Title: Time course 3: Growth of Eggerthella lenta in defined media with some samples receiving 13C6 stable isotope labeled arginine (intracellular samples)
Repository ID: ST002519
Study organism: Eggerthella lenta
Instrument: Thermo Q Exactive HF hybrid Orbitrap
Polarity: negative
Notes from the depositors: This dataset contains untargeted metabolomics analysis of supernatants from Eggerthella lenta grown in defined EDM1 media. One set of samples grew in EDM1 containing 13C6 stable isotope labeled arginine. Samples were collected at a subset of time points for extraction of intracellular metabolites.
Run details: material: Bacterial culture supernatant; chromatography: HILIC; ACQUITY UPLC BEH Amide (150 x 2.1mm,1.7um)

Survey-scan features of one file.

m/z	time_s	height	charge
277.0019	99	4.9e4	-
232.0230	99	2.0e4	-
131.0989	100	1.4e5	1
293.9921	100	2.5e4	-
256.9445	100	2.4e4	-
131.0633	100	2.3e4	-
328.0621	101	3.8e4	-
275.9941	101	3.8e4	-
316.0618	101	1.7e4	-
298.9839	101	1.6e4	-
222.9644	101	1.6e4	-
131.4951	101	1.5e4	-
130.6499	101	1.4e4	-
282.9553	101	3.4e4	-
265.9653	101	2.6e4	-
315.9477	101	2.6e4	-
363.0754	101	2.5e4	-
214.9941	101	2.2e4	-
113.0609	101	1.9e4	-
325.9766	101	1.8e4	-
187.0065	101	1.7e4	-
255.9364	102	1.2e5	-
271.9996	102	8.6e4	1
199.0588	102	6.1e4	-
283.9632	102	5.5e4	-
112.9635	102	3.3e4	-
211.9994	102	1.9e4	-
234.9922	102	1.8e4	-
258.9415	102	1.6e4	-
279.0023	102	1.4e4	-
339.8385	103	6.4e4	-
159.0663	103	5.4e4	-
220.9675	103	5.3e4	-
157.0676	103	5.0e4	-
203.0734	103	4.6e4	-
216.0490	103	4.1e4	-
376.9266	103	3.3e4	-
146.9057	103	3.2e4	-
229.0010	103	1.8e4	-
271.1361	103	1.8e4	-
378.9272	103	1.8e4	-
155.8971	103	1.5e4	-
292.9843	103	1.4e4	-
259.9306	103	1.4e4	-
232.9966	103	4.3e4	-
310.9822	103	3.5e4	-
244.0046	103	3.4e4	-
247.9865	103	2.8e4	-
287.9945	103	1.8e4	-
269.8453	103	1.7e4	-
285.9606	103	1.5e4	-
131.0773	104	4.9e4	-
190.9387	104	1.7e4	-
156.0715	104	1.7e4	-
356.8293	104	1.5e4	-
92.9291	105	5.0e4	-
312.9828	105	1.8e4	-
249.9423	105	1.6e4	-
126.0309	105	1.4e4	-
125.8731	106	4.8e4	-
215.0329	106	3.3e4	-
207.0124	106	1.4e4	-
100.9535	107	2.3e4	-
93.0458	107	2.2e4	-
292.8702	107	1.4e4	-
173.0820	107	3.8e4	-
341.8360	107	2.7e4	-
239.8519	107	1.4e4	-
103.0401	108	4.3e4	-
144.0456	108	4.2e4	-
190.8587	108	1.9e4	-
151.0400	108	1.5e4	-
130.0509	109	1.4e5	1
122.8941	110	4.0e4	-
236.0752	110	2.5e4	-
275.9067	110	2.4e4	-
273.9106	110	2.4e4	-
102.9336	110	1.8e4	-
146.9453	110	1.7e4	-
131.0773	111	2.8e4	-
212.1307	111	2.7e4	-
231.9455	111	2.1e4	-
187.9088	111	1.5e4	-
272.0392	111	1.4e4	-
317.9476	112	4.0e4	-
165.0472	112	2.7e4	-
212.1341	112	2.1e4	-
165.0945	112	6.2e4	-
190.9789	112	2.9e4	-
146.9710	112	2.7e4	-
173.0204	112	2.3e4	-
281.9708	112	1.7e4	-
148.0485	112	1.7e4	-
117.0789	113	2.0e4	-
249.0173	114	2.2e4	-
290.9289	114	1.5e4	-
305.9839	114	6.9e4	-
233.0432	114	4.1e4	-
254.9519	114	3.5e4	-
250.0335	114	2.8e4	-
316.9397	114	2.4e4	-
191.0523	114	2.0e4	-
299.9496	114	1.8e4	-
124.8913	114	1.7e4	-
319.9446	114	1.7e4	-
257.9840	114	1.4e4	-
147.0452	115	1.5e5	-
264.9807	115	1.4e5	1
247.9784	115	1.1e5	-
113.0245	115	9.7e4	-
289.9208	115	9.1e4	-
143.8651	115	5.9e4	-
291.9178	115	5.4e4	-
199.9783	115	4.8e4	-
216.9806	115	3.9e4	-
253.0316	115	3.3e4	-
188.9864	115	3.0e4	-
344.9667	115	3.0e4	-
112.9644	115	2.6e4	-
146.9073	115	2.6e4	-
142.0332	115	2.2e4	-
237.0577	115	2.2e4	-
118.9268	115	2.1e4	-
190.9185	115	2.0e4	-
241.9207	115	1.8e4	-
309.9783	115	1.8e4	-
190.0510	115	1.8e4	-
262.9858	115	1.6e4	-
410.9117	115	1.5e4	-
143.0535	115	1.4e4	-
145.0700	115	1.4e4	-
244.1377	116	1.2e5	1
130.0510	116	1.1e5	-
207.0511	116	1.8e4	-
185.0279	116	1.5e4	-
115.0037	117	5.9e4	-
142.0146	117	2.9e4	-
117.0577	117	1.7e4	-
166.0510	117	6.8e4	-
172.0253	117	3.0e4	-
161.0456	117	2.7e4	-
131.0907	117	1.6e4	-
122.0248	117	1.5e4	-
110.9580	118	2.1e4	-
110.9758	119	1.4e5	-
131.0350	119	2.2e4	-
327.9764	119	1.4e4	-
365.8495	119	1.4e4	-
136.0404	119	1.5e4	-
168.8871	122	1.1e5	-
145.0507	122	1.1e5	-
170.8842	122	3.0e4	-
190.9388	122	1.9e4	-
172.0980	123	1.5e5	-
366.8576	123	5.2e4	-
213.8833	123	3.6e4	-
222.8301	123	2.6e4	-
292.8965	123	2.4e4	-
230.1221	123	2.0e4	-
61.9792	124	5.1e4	-
90.9871	124	4.7e4	-
186.8977	124	4.0e4	-
190.8782	124	3.0e4	-
212.0175	124	2.6e4	-
212.0871	124	1.4e4	-
209.9191	124	3.5e4	-
279.8768	124	1.4e4	-
119.0350	125	1.2e5	-
245.8953	125	1.2e5	-
155.0118	125	1.1e5	-
247.0632	125	7.5e4	-
71.0139	125	4.3e4	-
157.0088	125	3.8e4	-
201.9577	125	3.5e4	-
145.0315	125	2.3e4	-
247.8929	125	2.3e4	-
246.0669	125	2.1e4	-
161.9137	125	1.9e4	-
195.9060	126	5.1e4	-
240.9025	126	5.0e4	-
207.9234	126	3.2e4	-
147.0270	126	3.1e4	-
190.9787	126	2.9e4	-
217.9520	126	2.9e4	-
146.9724	126	2.6e4	-
316.9095	126	1.9e4	-
193.0354	126	1.6e4	-
205.9233	126	1.4e4	-
177.9130	126	1.4e4	-
212.8849	127	7.1e4	1
215.8806	127	3.7e4	-
224.8271	127	2.6e4	-
214.8232	127	1.4e4	-
212.0193	127	2.5e4	-
146.9414	127	2.3e4	-
219.8626	130	1.4e4	-
186.8882	130	1.4e4	-
128.9596	131	1.1e5	-
90.9881	131	5.4e4	-
112.9641	131	3.2e4	-
265.8775	131	3.0e4	-
112.0404	131	2.3e4	-
139.0513	131	2.0e4	-
91.0003	131	1.9e4	-
210.0257	132	1.5e4	-
147.0300	133	4.8e4	-
193.0355	133	1.6e4	-
212.0160	133	2.0e4	-
128.0176	133	1.7e4	-
172.0075	133	1.6e4	-
217.8780	133	1.5e4	-
171.0122	134	7.6e4	-
343.0218	134	4.0e4	-
222.0595	134	4.0e4	-
158.0459	134	2.8e4	-
197.9633	134	2.4e4	-
171.9470	134	2.2e4	-
269.8452	134	1.9e4	-
357.8808	134	1.7e4	-
333.8387	135	1.8e4	-
238.8584	135	1.4e4	-
299.8664	136	3.0e4	-
199.8052	136	2.5e4	-
305.0130	136	1.6e4	-
195.8109	137	4.4e4	-
111.0408	138	1.2e5	-
190.8827	138	2.1e4	-
169.8340	138	1.7e4	-
96.9602	139	5.9e4	-
135.0106	139	4.7e4	-
124.9550	139	2.9e4	-
192.9327	139	2.6e4	-
168.9894	139	2.2e4	-
158.8468	139	2.0e4	-
61.9972	140	1.1e5	-
275.8798	140	6.7e4	-
229.8743	140	5.3e4	-
207.9311	140	4.6e4	-
251.9481	140	3.8e4	-
63.9926	140	3.6e4	-
281.9495	140	3.3e4	-
213.8797	140	3.2e4	-
452.8633	140	3.1e4	-
212.1337	140	2.4e4	-
404.8812	140	2.3e4	-
214.9404	140	2.1e4	-
257.9838	140	2.0e4	-
276.0174	140	1.8e4	-
248.8872	140	1.6e4	-
146.9076	140	1.6e4	-
61.9910	140	1.5e4	-
192.9002	140	1.5e4	-
82.9542	140	1.7e5	-
297.9534	140	1.7e5	1
129.9364	140	1.3e5	-
225.8974	140	1.1e5	-
285.9085	140	7.8e4	-
84.9512	140	7.1e4	-
170.8709	140	7.1e4	-
174.9262	140	6.3e4	-
146.9967	140	6.1e4	-
210.9163	140	5.9e4	-
84.0091	140	5.8e4	-
126.8809	140	5.3e4	-
172.8678	140	4.6e4	-
227.8945	140	4.5e4	-
110.6914	140	3.9e4	-
325.1845	140	3.7e4	-
138.9068	140	3.4e4	-
145.0506	140	3.3e4	-
119.0542	140	3.3e4	-
335.8913	140	3.3e4	-
148.0438	140	3.2e4	-
340.8367	140	3.1e4	-
171.9318	140	3.0e4	-
284.9691	140	2.9e4	-
231.8665	140	2.8e4	-
118.9269	140	2.7e4	-
147.9269	140	2.7e4	-
239.9480	140	2.6e4	-
271.9214	140	2.6e4	-
146.9059	140	2.5e4	-
165.0192	140	2.3e4	-
277.8769	140	2.1e4	-
101.9412	140	2.1e4	-
402.8806	140	2.0e4	-
213.0733	140	1.7e4	-
189.9459	140	1.7e4	-
321.9039	140	1.6e4	-
256.9504	141	2.1e5	1
208.9185	141	7.6e4	-
260.9462	141	6.5e4	-
212.9451	141	5.4e4	-
265.1479	141	4.9e4	-
179.0075	141	3.9e4	-
118.0227	141	3.7e4	-
246.9214	141	3.1e4	-
119.9075	141	3.0e4	-
118.9243	141	2.5e4	-
62.9854	141	2.4e4	-
92.9200	141	2.1e4	-
254.9550	141	2.1e4	-
324.9376	141	2.1e4	-
212.9604	141	2.0e4	-
175.9245	141	2.0e4	-
158.9391	141	1.8e4	-
498.7845	141	1.7e4	-
237.9305	141	1.7e4	-
116.9054	141	1.6e4	-
339.2001	141	1.6e4	-
311.1690	142	2.3e4	-
277.1843	142	1.4e4	-
223.9085	142	2.4e4	-
225.0130	142	1.5e4	-
197.0432	143	2.6e4	-
148.9937	143	2.5e4	-
102.9336	143	2.4e4	-
138.8601	143	2.1e4	-
129.0288	143	1.7e4	-
100.9534	144	2.2e4	-
130.0591	145	7.1e4	-
269.8452	145	1.7e4	-
274.9861	145	5.9e4	-
261.8926	145	5.8e4	-
91.0192	145	4.8e4	-
236.9298	145	3.1e4	-
258.8191	145	2.8e4	-
261.8133	145	1.9e4	-
189.9403	145	1.6e4	-
128.0176	146	4.3e4	-
68.0142	146	3.7e4	-
89.9258	146	1.4e4	-
206.0823	147	2.1e5	1
105.9897	147	2.0e5	-
207.8369	147	6.3e4	-
127.8703	147	1.9e4	-
259.8163	147	1.0e5	-
99.0089	147	5.6e4	-
297.8694	147	3.4e4	-
112.9876	147	3.1e4	-
231.9994	147	1.9e4	-
190.9790	147	1.9e4	-
96.0092	147	1.7e4	-
350.8684	147	1.4e4	-
142.9441	147	1.4e4	-
150.0311	148	4.2e4	-
299.8664	148	2.9e4	-
253.8270	148	2.0e4	-
231.9495	149	4.2e4	-
256.8222	149	2.3e4	-
126.9359	149	1.9e4	-
61.9798	149	3.0e4	-
103.0401	150	1.6e5	1
231.9953	150	2.5e4	-
141.0016	150	1.5e4	-
273.8928	151	2.6e4	-
212.1321	151	2.6e4	-
190.9184	151	1.7e4	-
231.9183	151	1.5e4	-
270.9429	151	1.4e4	-
326.8303	151	1.4e4	-
238.8583	151	1.4e4	-
187.9083	151	1.4e4	-
116.0717	152	9.4e4	-
248.9526	152	2.5e4	-
163.0401	152	1.4e4	-
333.8388	152	1.4e4	-
356.0797	153	2.2e4	-
185.9626	153	2.2e4	-
253.0931	153	2.0e4	-
187.0976	153	1.4e4	-
112.9648	153	1.6e4	-
190.8827	153	1.5e4	-
136.8945	153	1.4e4	-
212.0217	153	1.4e4	-
326.0996	154	2.5e4	-
128.0717	154	1.4e4	-
325.0447	155	2.1e4	-
382.0115	155	2.0e4	-
401.9249	155	1.7e4	-
391.1187	155	1.7e4	-
386.0059	155	1.7e4	-
355.0762	155	1.8e5	-
90.9882	155	4.9e4	-
125.0357	155	1.9e4	-
231.8644	155	1.8e4	-
71.7727	155	1.8e4	-
387.0132	155	1.4e4	-
71.7739	155	1.4e4	-
365.9481	156	2.4e4	-
403.9219	156	1.9e4	-
191.0005	156	1.7e4	-
375.9772	156	1.4e4	-
135.0106	157	1.5e5	-
133.0120	157	4.4e4	-
134.0140	157	2.6e4	-
313.0850	157	2.1e4	-
175.0242	157	2.0e4	-
267.0796	157	1.9e4	-
399.0831	157	1.8e4	-
